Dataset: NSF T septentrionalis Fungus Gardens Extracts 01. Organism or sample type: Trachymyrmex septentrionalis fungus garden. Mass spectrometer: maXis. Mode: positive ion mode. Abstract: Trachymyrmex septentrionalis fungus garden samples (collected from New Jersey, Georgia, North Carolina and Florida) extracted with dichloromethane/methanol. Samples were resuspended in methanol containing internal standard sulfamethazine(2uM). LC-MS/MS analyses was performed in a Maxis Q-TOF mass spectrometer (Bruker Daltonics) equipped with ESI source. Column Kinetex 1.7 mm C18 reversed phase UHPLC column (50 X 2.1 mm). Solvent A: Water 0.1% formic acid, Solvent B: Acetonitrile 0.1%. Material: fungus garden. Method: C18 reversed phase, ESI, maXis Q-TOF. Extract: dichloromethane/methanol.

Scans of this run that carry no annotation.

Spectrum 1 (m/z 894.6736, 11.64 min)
- ion 894.6808: 1000
- ion 890.6588: 324
- ion 892.2433: 223
- ion 608.4526: 185
- ion 463.2780: 181
- ion 779.5464: 176
- ion 284.2661: 174
- ion 798.8796: 161
- ion 831.7465: 159
- ion 838.1996: 150

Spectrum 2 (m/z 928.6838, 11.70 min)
- ion 928.6838: 1000
- ion 926.6840: 112
- ion 363.1708: 82
- ion 866.6498: 55
- ion 747.7767: 45
- ion 406.2277: 42
- ion 431.2241: 39
- ion 313.0849: 35
- ion 762.6740: 35
- ion 749.5413: 35

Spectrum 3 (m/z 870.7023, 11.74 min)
- ion 309.2784: 1000
- ion 307.2639: 879
- ion 310.2804: 246
- ion 308.2676: 185
- ion 810.4778: 65
- ion 809.4736: 52

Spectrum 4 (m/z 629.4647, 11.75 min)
- ion 489.3034: 1000
- ion 490.3184: 551
- ion 272.1137: 226
- ion 627.5715: 211
- ion 349.1602: 202
- ion 355.0773: 193
- ion 484.4604: 193
- ion 283.0467: 188
- ion 417.2505: 186
- ion 294.0984: 177

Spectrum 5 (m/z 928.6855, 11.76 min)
- ion 928.6801: 1000
- ion 926.6738: 85
- ion 868.6579: 74
- ion 810.4762: 65
- ion 809.4578: 48
- ion 380.1649: 45
- ion 313.0947: 37
- ion 817.5807: 37
- ion 814.5497: 31
- ion 425.2236: 27

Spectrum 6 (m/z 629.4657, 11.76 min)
- ion 629.4652: 1000
- ion 489.3109: 424
- ion 490.3121: 251
- ion 187.1284: 196
- ion 627.4466: 186
- ion 225.0431: 160
- ion 219.1715: 132
- ion 433.2590: 121
- ion 627.2914: 121
- ion 512.3662: 120

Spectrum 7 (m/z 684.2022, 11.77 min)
- ion 359.0283: 1000
- ion 355.0684: 500
- ion 341.0183: 463
- ion 239.0949: 367
- ion 429.0876: 287
- ion 360.0298: 281
- ion 225.0415: 268
- ion 299.0615: 235
- ion 361.0261: 208
- ion 285.0103: 195

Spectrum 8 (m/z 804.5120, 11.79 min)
- ion 683.4232: 1000
- ion 787.4808: 604
- ion 684.4252: 540
- ion 788.4833: 413
- ion 623.4986: 360
- ion 747.4966: 305
- ion 557.2803: 275
- ion 307.2632: 247
- ion 709.4316: 245
- ion 284.2609: 162

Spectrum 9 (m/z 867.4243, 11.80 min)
- ion 809.4672: 1000
- ion 810.4661: 738
- ion 307.2620: 597
- ion 309.2816: 368
- ion 747.4847: 127
- ion 310.2862: 104
- ion 806.5607: 85
- ion 237.0852: 78
- ion 750.6443: 76
- ion 811.4631: 73

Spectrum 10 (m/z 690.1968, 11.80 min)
- ion 359.0267: 1000
- ion 361.0239: 818
- ion 357.0648: 641
- ion 362.0287: 568
- ion 431.0844: 554
- ion 356.0725: 478
- ion 343.0215: 468
- ion 341.0151: 454
- ion 363.0264: 446
- ion 358.0659: 417

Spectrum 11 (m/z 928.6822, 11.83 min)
- ion 928.6829: 1000
- ion 926.6708: 132
- ion 362.1621: 65
- ion 868.6577: 57
- ion 809.4601: 51
- ion 869.6647: 43
- ion 313.0911: 36
- ion 363.1652: 31
- ion 380.1741: 28
- ion 810.4579: 24

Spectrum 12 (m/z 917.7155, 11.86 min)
- ion 917.7192: 1000
- ion 914.6616: 352
- ion 360.1458: 232
- ion 309.2800: 172
- ion 915.6847: 148
- ion 307.2601: 146
- ion 914.7251: 135
- ion 417.1954: 131
- ion 310.2836: 130
- ion 473.2608: 118

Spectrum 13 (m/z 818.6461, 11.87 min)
- ion 818.6489: 1000
- ion 706.5239: 277
- ion 750.6628: 96
- ion 714.4996: 62
- ion 707.5219: 47
- ion 464.2720: 43
- ion 660.5215: 41
- ion 418.2581: 40
- ion 707.4698: 35
- ion 306.1289: 31

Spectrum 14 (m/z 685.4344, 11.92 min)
- ion 685.4398: 1000
- ion 359.0250: 154
- ion 505.3576: 105
- ion 506.3451: 101
- ion 355.0779: 99
- ion 239.0887: 82
- ion 667.8058: 82
- ion 683.4899: 80
- ion 300.0700: 78
- ion 285.0112: 76

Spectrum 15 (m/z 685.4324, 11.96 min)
- ion 685.4340: 1000
- ion 560.5102: 184
- ion 359.0327: 92
- ion 683.4782: 82
- ion 552.3380: 59
- ion 225.0446: 59
- ion 267.0003: 58
- ion 518.2612: 55
- ion 401.0182: 54
- ion 270.2822: 50

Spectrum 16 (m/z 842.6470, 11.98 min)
- ion 842.6501: 1000
- ion 840.6298: 516
- ion 236.0245: 124
- ion 290.1368: 91
- ion 781.5466: 71
- ion 279.0932: 59
- ion 426.2467: 58
- ion 351.2170: 56
- ion 605.5432: 46
- ion 678.5228: 46

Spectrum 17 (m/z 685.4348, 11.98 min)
- ion 685.4346: 1000
- ion 355.0694: 111
- ion 505.3509: 104
- ion 683.5714: 99
- ion 249.1599: 79
- ion 683.3735: 79
- ion 683.4946: 74
- ion 240.0976: 72
- ion 621.8792: 72
- ion 241.0933: 68

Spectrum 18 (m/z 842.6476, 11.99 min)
- ion 842.6472: 1000
- ion 840.6304: 300
- ion 730.5165: 48
- ion 236.0269: 40
- ion 337.1499: 37
- ion 235.9922: 30
- ion 728.4934: 30
- ion 721.4695: 30
- ion 353.1513: 28
- ion 451.0396: 28

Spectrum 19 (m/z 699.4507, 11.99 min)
- ion 699.4536: 1000
- ion 412.3579: 99
- ion 297.2866: 88
- ion 598.4946: 76
- ion 389.2572: 66
- ion 679.4628: 66
- ion 561.4911: 64
- ion 573.4775: 64
- ion 305.1824: 60
- ion 399.0112: 56

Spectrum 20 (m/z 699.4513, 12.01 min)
- ion 699.4493: 1000
- ion 697.4419: 64
- ion 355.0656: 62
- ion 488.3455: 55
- ion 598.4852: 46
- ion 576.5009: 43
- ion 534.3517: 43
- ion 239.2375: 40
- ion 516.5296: 38
- ion 415.0385: 36

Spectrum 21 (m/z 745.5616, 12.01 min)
- ion 745.5621: 1000
- ion 743.5831: 559
- ion 603.5315: 154
- ion 633.4462: 117
- ion 604.5406: 72
- ion 743.6948: 61
- ion 688.5494: 57
- ion 634.4301: 48
- ion 742.4020: 47
- ion 670.9355: 46

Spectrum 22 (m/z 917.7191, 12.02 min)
- ion 917.7213: 1000
- ion 373.2070: 194
- ion 914.6547: 100
- ion 417.2006: 97
- ion 418.2017: 96
- ion 345.2078: 85
- ion 372.1996: 76
- ion 780.5710: 69
- ion 275.0873: 69
- ion 622.4984: 61

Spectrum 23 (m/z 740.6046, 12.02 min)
- ion 239.0546: 1000
- ion 221.0472: 355
- ion 257.0667: 214
- ion 599.5035: 203
- ion 240.0582: 202
- ion 307.2611: 185
- ion 309.2742: 169
- ion 699.4446: 126
- ion 603.5344: 125
- ion 737.4886: 105

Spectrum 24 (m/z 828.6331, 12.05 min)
- ion 828.6268: 1000
- ion 391.2868: 311
- ion 575.4262: 155
- ion 825.4922: 154
- ion 392.2874: 135
- ion 824.4896: 130
- ion 771.6185: 103
- ion 480.3300: 90
- ion 236.0246: 88
- ion 378.2722: 66

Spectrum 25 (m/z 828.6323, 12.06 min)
- ion 828.6306: 1000
- ion 391.2816: 399
- ion 480.3282: 76
- ion 267.1544: 74
- ion 824.4850: 68
- ion 825.4789: 68
- ion 350.1942: 57
- ion 392.2827: 49
- ion 762.5002: 40
- ion 576.4264: 36

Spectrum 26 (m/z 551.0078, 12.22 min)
- ion 527.9919: 1000
- ion 545.9633: 741
- ion 393.3737: 678
- ion 466.2057: 667
- ion 499.0151: 632
- ion 376.4579: 626
- ion 441.5235: 575
- ion 397.9584: 563
- ion 442.0061: 558
- ion 471.2282: 540

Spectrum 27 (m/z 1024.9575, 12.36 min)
- ion 1001.9427: 1000
- ion 983.9279: 652
- ion 1003.9465: 493
- ion 984.9365: 478
- ion 1005.9650: 418
- ion 1002.9440: 258
- ion 1011.9507: 243
- ion 984.0082: 197
- ion 266.9209: 194
- ion 985.9264: 179

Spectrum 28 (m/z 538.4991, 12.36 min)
- ion 395.4814: 1000
- ion 302.8234: 919
- ion 463.7019: 804
- ion 437.9794: 784
- ion 459.7148: 743
- ion 443.2837: 729
- ion 382.8359: 709
- ion 424.4765: 683
- ion 214.9223: 669
- ion 386.4682: 669

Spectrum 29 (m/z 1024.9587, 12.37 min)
- ion 1001.9478: 1000
- ion 983.9211: 370
- ion 1003.9365: 352
- ion 1002.9453: 251
- ion 1011.9417: 188
- ion 1005.9731: 161
- ion 1004.9404: 131
- ion 264.0067: 100
- ion 1013.9501: 96
- ion 291.9703: 77

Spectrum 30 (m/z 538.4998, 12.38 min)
- ion 395.4867: 1000
- ion 430.7097: 451
- ion 446.9471: 451
- ion 405.3779: 447
- ion 480.4991: 384
- ion 435.4130: 380
- ion 466.2538: 373
- ion 361.7833: 365
- ion 424.4550: 361
- ion 302.8168: 357

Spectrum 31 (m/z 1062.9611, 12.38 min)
- ion 1039.9408: 1000
- ion 1021.9507: 831
- ion 977.9445: 727
- ion 995.9686: 570
- ion 230.8856: 407
- ion 922.0012: 259
- ion 1037.9369: 207
- ion 918.9436: 205
- ion 616.7208: 198
- ion 251.9143: 192

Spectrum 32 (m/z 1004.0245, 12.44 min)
- ion 943.9931: 1000
- ion 944.9983: 345
- ion 946.0170: 132
- ion 758.6710: 100
- ion 856.1242: 95
- ion 639.5889: 87
- ion 785.7915: 79
- ion 822.1433: 79
- ion 851.3820: 77
- ion 749.0701: 74

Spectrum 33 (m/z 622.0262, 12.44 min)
- ion 622.0247: 1000
- ion 477.6679: 172
- ion 558.0096: 152
- ion 360.9916: 140
- ion 428.2735: 132
- ion 477.9885: 125
- ion 208.9299: 116
- ion 250.9394: 115
- ion 507.1373: 112
- ion 220.9007: 109

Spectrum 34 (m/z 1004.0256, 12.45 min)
- ion 943.9937: 1000
- ion 922.0137: 264
- ion 944.9989: 231
- ion 805.4567: 125
- ion 812.3922: 122
- ion 946.9863: 89
- ion 773.6408: 85
- ion 922.1924: 82
- ion 630.8539: 78
- ion 898.5055: 74

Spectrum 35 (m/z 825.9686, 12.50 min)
- ion 825.9606: 1000
- ion 822.0128: 164
- ion 498.5287: 130
- ion 202.9742: 126
- ion 691.9817: 93
- ion 628.6293: 90
- ion 594.9598: 89
- ion 717.5578: 88
- ion 787.0077: 84
- ion 790.6301: 81

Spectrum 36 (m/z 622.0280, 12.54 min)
- ion 622.0312: 1000
- ion 540.0142: 339
- ion 477.9866: 245
- ion 208.9878: 186
- ion 307.9536: 178
- ion 545.9499: 168
- ion 335.0667: 157
- ion 475.9899: 157
- ion 323.8612: 155
- ion 442.4909: 151

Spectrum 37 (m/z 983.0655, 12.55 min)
- ion 922.0073: 1000
- ion 923.0090: 215
- ion 360.0238: 166
- ion 943.9745: 129
- ion 758.8206: 128
- ion 421.1442: 122
- ion 862.9594: 117
- ion 894.6823: 114
- ion 426.5108: 111
- ion 443.9361: 108

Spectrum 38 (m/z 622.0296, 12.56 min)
- ion 622.0254: 1000
- ion 540.0036: 244
- ion 558.0115: 218
- ion 416.8701: 130
- ion 364.4050: 121
- ion 307.8549: 113
- ion 542.7443: 96
- ion 355.9426: 92
- ion 494.7720: 87
- ion 511.8648: 87

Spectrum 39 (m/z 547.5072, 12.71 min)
- ion 332.8683: 1000
- ion 480.4803: 717
- ion 379.3960: 642
- ion 198.9643: 634
- ion 472.9599: 627
- ion 382.7988: 621
- ion 458.8612: 600
- ion 451.4902: 545
- ion 369.4275: 503
- ion 541.1283: 503

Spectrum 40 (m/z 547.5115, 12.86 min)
- ion 280.0055: 1000
- ion 297.9330: 953
- ion 435.2172: 935
- ion 298.0319: 897
- ion 320.3413: 897
- ion 405.0089: 794
- ion 406.9672: 785
- ion 490.1714: 785
- ion 474.8460: 738
- ion 412.0442: 710

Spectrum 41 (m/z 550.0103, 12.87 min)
- ion 371.9180: 1000
- ion 229.9231: 947
- ion 534.0132: 800
- ion 423.9933: 790
- ion 413.0237: 716
- ion 520.1072: 695
- ion 454.9252: 663
- ion 431.9610: 642
- ion 320.9130: 621
- ion 442.0004: 600

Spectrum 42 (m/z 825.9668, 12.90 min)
- ion 825.9645: 1000
- ion 537.2303: 154
- ion 590.7155: 114
- ion 209.9887: 108
- ion 606.7391: 107
- ion 357.8666: 104
- ion 519.8170: 95
- ion 574.8461: 92
- ion 667.1049: 88
- ion 571.8193: 85

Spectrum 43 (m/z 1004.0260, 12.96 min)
- ion 944.0140: 1000
- ion 944.9916: 333
- ion 852.7703: 106
- ion 922.0384: 104
- ion 361.0708: 96
- ion 377.4282: 95
- ion 921.9979: 91
- ion 242.9922: 81
- ion 391.0026: 74
- ion 251.1676: 73

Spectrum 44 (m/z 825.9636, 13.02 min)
- ion 825.9640: 1000
- ion 677.4455: 203
- ion 666.6694: 182
- ion 631.7836: 158
- ion 822.0060: 158
- ion 386.9474: 114
- ion 466.9621: 112
- ion 408.8420: 110
- ion 605.7147: 101
- ion 664.9277: 101

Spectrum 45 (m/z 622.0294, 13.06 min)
- ion 622.0261: 1000
- ion 401.0785: 150
- ion 487.3784: 150
- ion 541.0043: 130
- ion 397.0948: 103
- ion 296.9357: 101
- ion 384.8369: 92
- ion 539.9998: 90
- ion 341.3815: 88
- ion 403.9898: 85

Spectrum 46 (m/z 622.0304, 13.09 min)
- ion 622.0266: 1000
- ion 520.8417: 118
- ion 450.7201: 103
- ion 396.8391: 101
- ion 429.3857: 98
- ion 584.7445: 96
- ion 257.0353: 68
- ion 465.4583: 65
- ion 500.9385: 60
- ion 333.8631: 59

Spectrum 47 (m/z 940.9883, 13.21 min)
- ion 379.4253: 1000
- ion 734.6033: 991
- ion 590.2416: 784
- ion 922.9984: 739
- ion 618.8138: 685
- ion 816.5992: 640
- ion 403.9546: 622
- ion 451.4930: 559
- ion 442.4958: 541
- ion 379.8761: 459

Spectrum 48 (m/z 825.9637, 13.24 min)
- ion 825.9694: 1000
- ion 822.0199: 178
- ion 647.2243: 130
- ion 734.7590: 130
- ion 601.9360: 125
- ion 580.8798: 110
- ion 601.8156: 102
- ion 693.8524: 96
- ion 378.7054: 93
- ion 475.0817: 91

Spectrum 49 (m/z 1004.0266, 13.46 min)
- ion 943.9941: 1000
- ion 944.2608: 89
- ion 649.7866: 73
- ion 944.9883: 70
- ion 421.9333: 69
- ion 670.9175: 69
- ion 705.9587: 65
- ion 936.0107: 55
- ion 989.9507: 55
- ion 661.9199: 53

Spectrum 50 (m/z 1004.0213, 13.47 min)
- ion 943.9945: 1000
- ion 945.0003: 247
- ion 678.0307: 106
- ion 348.4138: 92
- ion 542.7428: 82
- ion 660.8714: 78
- ion 455.0902: 74
- ion 666.3511: 72
- ion 851.6781: 67
- ion 698.7800: 65

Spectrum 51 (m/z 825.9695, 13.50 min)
- ion 825.9609: 1000
- ion 599.7414: 107
- ion 692.1892: 102
- ion 288.0145: 99
- ion 822.9984: 90
- ion 683.7802: 88
- ion 647.6945: 83
- ion 541.0295: 82
- ion 578.5538: 80
- ion 521.7810: 71

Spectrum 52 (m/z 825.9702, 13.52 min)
- ion 825.9694: 1000
- ion 510.7984: 165
- ion 452.0525: 149
- ion 621.8257: 144
- ion 464.8579: 136
- ion 823.0089: 116
- ion 786.6125: 111
- ion 441.8721: 108
- ion 514.9303: 92
- ion 622.8834: 88

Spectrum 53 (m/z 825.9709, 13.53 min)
- ion 825.9758: 1000
- ion 276.9774: 203
- ion 822.0093: 199
- ion 511.0934: 179
- ion 304.9741: 149
- ion 570.7965: 140
- ion 354.9989: 138
- ion 279.9315: 136
- ion 716.8178: 132
- ion 728.4151: 132

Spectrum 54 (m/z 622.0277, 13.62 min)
- ion 622.0330: 1000
- ion 540.0006: 189
- ion 332.8921: 160
- ion 363.8982: 136
- ion 508.4561: 121
- ion 493.1512: 120
- ion 360.1300: 109
- ion 275.0398: 106
- ion 418.0234: 103
- ion 456.9950: 103

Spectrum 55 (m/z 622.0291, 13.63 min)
- ion 622.0253: 1000
- ion 540.0096: 387
- ion 415.8748: 228
- ion 468.9324: 162
- ion 395.9703: 149
- ion 277.9255: 147
- ion 417.9889: 142
- ion 398.0114: 128
- ion 382.9763: 112
- ion 416.8822: 108

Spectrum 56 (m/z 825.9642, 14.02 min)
- ion 825.9614: 1000
- ion 602.8242: 148
- ion 453.8214: 144
- ion 530.3668: 132
- ion 701.6046: 129
- ion 666.8017: 125
- ion 471.5634: 124
- ion 516.7780: 121
- ion 686.2852: 117
- ion 457.3565: 116
